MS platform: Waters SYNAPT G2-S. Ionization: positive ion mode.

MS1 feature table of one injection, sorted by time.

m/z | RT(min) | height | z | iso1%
778.491 | 13.06 | 1.3e3 | - | -
382.315 | 13.14 | 9.7e2 | - | -
229.141 | 13.29 | 2.8e3 | - | -
146.980 | 13.29 | 2.7e3 | - | -
217.104 | 13.29 | 1.7e3 | - | -
720.452 | 13.35 | 3.3e3 | - | -
801.499 | 13.35 | 1.9e3 | - | -
108.961 | 13.55 | 3.4e3 | - | -
109.969 | 13.55 | 2.9e3 | - | -
115.979 | 13.55 | 2.4e3 | - | -
139.963 | 13.55 | 1.2e3 | - | -
100.932 | 13.63 | 9.2e2 | - | -
131.974 | 13.63 | 7.2e2 | - | -
184.885 | 13.69 | 1.9e3 | - | -
156.890 | 13.69 | 1.7e3 | - | -
273.856 | 13.69 | 9.7e2 | - | -
258.864 | 13.69 | 8.4e2 | - | -
200.858 | 13.69 | 6.9e2 | - | -
347.817 | 13.69 | 5.7e2 | - | -
201.863 | 13.69 | 4.9e2 | - | -
225.912 | 13.69 | 3.6e2 | - | -
133.928 | 13.77 | 3.3e3 | - | -
293.856 | 13.77 | 1.5e3 | - | -
253.837 | 13.77 | 9.3e2 | - | -
199.181 | 13.77 | 4.5e2 | - | -
265.862 | 13.77 | 3.1e2 | - | -
217.860 | 13.83 | 2.1e3 | - | -
172.977 | 13.83 | 2.0e3 | - | -
136.463 | 13.83 | 8.4e2 | - | -
145.930 | 13.83 | 6.3e2 | - | -
336.862 | 13.83 | 4.3e2 | - | -
104.009 | 13.83 | 3.5e2 | - | -
258.886 | 13.91 | 2.4e3 | - | -
269.914 | 13.91 | 1.8e3 | - | -
172.862 | 13.91 | 1.1e3 | - | -
219.930 | 13.91 | 1.1e3 | - | -
102.013 | 13.91 | 9.3e2 | - | -
173.870 | 13.91 | 9.1e2 | - | -
209.943 | 13.91 | 8.4e2 | - | -
408.785 | 13.91 | 7.7e2 | - | -
